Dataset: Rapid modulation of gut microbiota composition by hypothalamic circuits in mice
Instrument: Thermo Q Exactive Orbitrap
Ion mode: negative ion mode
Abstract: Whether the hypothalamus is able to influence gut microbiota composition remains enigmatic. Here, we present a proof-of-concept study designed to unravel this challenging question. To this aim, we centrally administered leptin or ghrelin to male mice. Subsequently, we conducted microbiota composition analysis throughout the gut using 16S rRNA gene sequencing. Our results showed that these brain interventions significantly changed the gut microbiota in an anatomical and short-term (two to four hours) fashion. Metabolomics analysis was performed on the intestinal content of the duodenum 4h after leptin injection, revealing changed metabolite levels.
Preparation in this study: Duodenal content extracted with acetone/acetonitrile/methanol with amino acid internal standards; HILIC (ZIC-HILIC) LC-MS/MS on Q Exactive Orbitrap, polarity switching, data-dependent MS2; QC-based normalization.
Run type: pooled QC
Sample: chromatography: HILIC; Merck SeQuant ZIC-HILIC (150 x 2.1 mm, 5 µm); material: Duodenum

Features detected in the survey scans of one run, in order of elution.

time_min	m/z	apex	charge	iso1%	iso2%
9.55	199.0199	8.0e4	-	-	-
9.55	96.9705	7.6e4	-	-	-
9.55	399.2252	5.6e4	-	-	-
9.55	202.9526	5.6e4	-	-	-
9.60	82.9546	9.2e5	-	-	-
9.60	293.1140	9.1e5	-	-	-
9.60	387.2251	2.4e5	-	-	-
9.60	176.0291	2.3e5	-	-	-
9.60	191.0204	2.1e5	-	-	-
9.60	444.2464	2.1e5	-	-	-
9.60	320.1285	2.0e5	-	-	-
9.60	414.2356	1.7e5	-	-	-
9.60	170.8717	1.7e5	-	-	-
9.60	355.1988	1.3e5	-	-	-
9.60	480.2226	1.1e5	-	-	-
9.60	450.2119	9.8e4	-	-	-
9.60	340.1461	9.5e4	-	-	-
9.60	172.8686	9.1e4	-	-	-
9.60	516.2668	7.9e4	-	-	-
9.60	328.1880	7.9e4	-	-	-
9.60	500.2719	7.8e4	-	-	-
9.60	294.0285	7.4e4	-	-	-
9.60	328.9939	6.0e4	-	-	-
9.60	84.0096	5.7e4	-	-	-
9.60	94.0121	5.1e4	-	-	-
9.60	162.9836	4.6e4	-	-	-
9.65	316.1515	6.5e5	-	-	-
9.65	385.2092	6.1e5	-	-	-
9.65	128.9343	6.0e5	-	-	-
9.65	254.0153	6.0e5	-	-	-
9.65	133.0208	4.1e5	-	-	-
9.65	403.2197	3.8e5	-	-	-
9.65	642.3471	3.2e5	-	-	-
9.65	459.2459	3.2e5	-	-	-
9.65	439.1965	3.0e5	-	-	-
9.65	344.1829	2.3e5	-	-	-
9.65	182.9968	1.5e5	-	-	-
9.65	132.9557	1.4e5	-	-	-
9.65	248.9218	1.4e5	-	-	-
9.65	230.9985	1.3e5	-	-	-
9.65	498.2911	1.3e5	-	-	-
9.65	130.9312	1.1e5	-	-	-
9.65	122.0869	1.1e5	-	-	-
9.65	212.9992	8.7e4	-	-	-
9.65	134.0008	7.9e4	-	-	-
9.65	486.2560	7.9e4	-	-	-
9.65	222.9034	7.6e4	-	-	-
9.65	226.0127	6.7e4	-	-	-
9.65	159.0673	6.2e4	-	-	-
9.65	160.8983	4.8e4	-	-	-
9.70	334.1443	7.8e5	-	-	-
9.70	68.9958	4.9e5	-	-	-
9.70	302.1721	4.9e5	-	-	-
9.70	357.2145	4.9e5	-	-	-
9.70	86.0001	4.4e5	-	-	-
9.70	294.1228	3.3e5	-	-	-
9.70	190.9294	2.6e5	-	-	-
9.70	314.1721	2.6e5	-	-	-
9.70	219.8459	2.3e5	-	-	-
9.70	258.8188	1.8e5	-	-	-
9.70	256.8219	1.7e5	-	-	-
9.70	198.8090	1.6e5	-	-	-
9.70	393.1909	1.6e5	-	-	-
9.70	253.8269	1.6e5	-	-	-
9.70	196.8120	1.4e5	-	-	-
9.70	221.8427	1.3e5	-	-	-
9.70	96.0099	1.2e5	-	-	-
9.70	296.1197	1.1e5	-	-	-
9.70	261.8128	1.0e5	-	-	-
9.70	429.2349	8.3e4	-	-	-
9.70	139.0049	7.7e4	-	-	-
9.70	126.0210	7.0e4	-	-	-
9.70	237.0618	5.0e4	-	-	-
9.70	194.1042	4.7e4	-	-	-
9.70	166.0156	4.2e4	-	-	-
9.70	173.0828	3.7e4	-	-	-
9.70	156.0045	3.6e4	-	-	-
9.70	141.9867	3.5e4	-	-	-
9.76	132.8691	8.8e5	-	-	-
9.76	189.8589	7.7e5	-	-	-
9.76	140.9873	7.4e5	-	-	-
9.76	253.0961	7.1e5	-	-	-
9.76	150.0241	7.0e5	-	-	-
9.76	219.0813	6.2e5	-	-	-
9.76	134.8664	4.5e5	-	-	-
9.76	463.1863	4.4e5	-	-	-
9.76	287.0803	3.7e5	-	-	-
9.76	275.0537	2.9e5	-	-	-
9.76	545.2922	2.6e5	-	-	-
9.76	395.1706	2.6e5	-	-	-
9.76	359.1937	2.5e5	-	-	-
9.76	169.0517	2.4e5	-	-	-
9.76	488.2722	2.4e5	-	-	-
9.76	470.2617	2.3e5	-	-	-
9.76	255.0931	2.3e5	-	-	-
9.76	83.0255	1.8e5	-	-	-
9.76	456.2460	1.3e5	-	-	-
9.76	159.8798	1.0e5	-	-	-
9.76	270.1457	8.4e4	-	-	-
9.76	142.9830	7.7e4	-	-	-
9.76	113.0006	6.8e4	-	-	-
9.76	122.9769	6.3e4	-	-	-
9.76	183.0050	6.2e4	-	-	-
9.76	397.1677	6.0e4	-	-	-
9.76	436.1969	4.6e4	-	-	-
9.76	121.0056	4.4e4	-	-	-
9.81	330.1671	5.5e5	1	21	-
9.81	341.1831	2.9e5	-	-	-
9.81	292.1302	2.5e5	-	-	-
9.81	304.1301	1.9e5	-	-	-
9.81	474.2566	1.2e5	-	-	-
9.81	431.1674	1.2e5	-	-	-
9.81	277.0508	9.6e4	-	-	-
9.81	502.2514	9.0e4	-	-	-
9.81	146.9398	9.0e4	-	-	-
9.81	265.0144	9.0e4	-	-	-
9.81	529.2976	8.6e4	-	-	-
9.81	138.8614	6.5e4	-	-	-
9.81	115.0021	6.3e4	-	-	-
9.81	127.0051	6.0e4	-	-	-
9.81	325.0416	5.5e4	-	-	-
9.81	69.0094	3.7e4	-	-	-
9.87	131.0362	7.1e5	-	-	-
9.87	149.0465	6.6e5	-	-	-
9.87	87.0094	5.8e5	-	-	-
9.87	585.2893	3.5e5	-	-	-
9.87	256.9774	3.1e5	-	-	-
9.87	84.9517	2.7e5	-	-	-
9.87	445.2302	2.6e5	-	-	-
9.87	269.0875	2.3e5	-	-	-
9.87	263.0174	2.1e5	-	-	-
9.87	85.0300	2.1e5	-	-	-
9.87	387.1885	1.6e5	-	-	-
9.87	125.0257	1.5e5	-	-	-
9.87	313.0534	1.4e5	-	-	-
9.87	462.2021	8.6e4	-	-	-
9.87	237.0255	8.5e4	-	-	-
9.87	485.2730	6.0e4	-	-	-
9.87	82.9465	5.3e4	-	-	-
9.92	329.1832	6.1e5	-	-	-
9.92	401.2042	5.1e5	-	-	-
9.92	332.1829	4.3e5	-	-	-
9.92	370.1571	3.5e5	-	-	-
9.92	324.1333	3.3e5	1	18	29
9.92	394.1624	2.4e5	-	-	-
9.92	391.1654	2.3e5	-	-	-
9.92	133.0224	1.4e5	-	-	-
9.92	417.2353	1.3e5	-	-	-
9.92	358.1175	1.2e5	-	-	-
9.92	428.2512	1.2e5	-	-	-
9.92	144.9929	5.7e4	-	-	-
9.92	63.9926	5.4e4	-	-	-
9.97	386.2043	5.1e5	-	-	-
9.97	365.1596	2.9e5	-	-	-
9.97	444.2461	2.1e5	-	-	-
9.97	412.2204	2.0e5	-	-	-
9.97	430.2307	1.6e5	-	-	-
9.97	92.0106	8.1e4	-	-	-
9.97	90.9906	6.6e4	-	-	-
9.97	238.0207	5.6e4	-	-	-
10.03	245.1144	7.9e5	-	-	-
10.03	133.0114	2.8e5	-	-	-
10.03	179.0680	2.0e5	-	-	-
10.03	302.1181	5.4e4	-	-	-
10.08	409.1861	2.9e5	-	-	-
10.08	338.1487	2.5e5	-	-	-
10.08	389.2044	2.0e5	-	-	-
10.08	300.1565	8.4e4	-	-	-
10.08	180.9009	7.9e4	-	-	-
10.08	114.0208	6.7e4	-	-	-
10.08	303.1758	4.9e4	-	-	-
10.08	458.2619	4.1e4	-	-	-
10.13	351.1441	6.9e5	1	27	30
10.13	249.0915	3.6e5	-	-	-
10.13	360.1778	1.6e5	-	-	-
10.13	346.1623	1.5e5	-	-	-
10.13	390.8703	1.4e5	-	-	-
10.13	102.9578	1.1e5	-	-	-
10.13	237.0369	1.1e5	-	-	-
10.13	296.9816	1.0e5	-	-	-
10.13	471.2567	1.0e5	-	-	-
10.13	175.9428	8.6e4	-	-	-
10.13	177.0350	5.3e4	-	-	-
10.18	487.2516	6.5e5	-	-	-
10.18	208.9352	2.1e5	-	-	-
10.18	400.2203	2.0e5	-	-	-
10.18	378.1634	1.9e5	-	-	-
10.18	273.0200	1.7e5	-	-	-
10.18	381.1541	1.2e5	-	-	-
10.18	472.2410	1.2e5	-	-	-
10.18	157.9323	1.2e5	-	-	-
10.18	431.2149	8.1e4	-	-	-
10.18	435.1892	6.4e4	-	-	-
10.18	92.9287	5.9e4	-	-	-
10.18	185.9482	5.8e4	-	-	-
10.23	244.1304	6.0e5	-	-	-
10.23	68.9958	3.4e5	-	-	-
10.23	189.8588	3.3e5	-	-	-
10.23	114.0574	2.8e5	-	-	-
10.23	345.1784	2.6e5	1	18	-
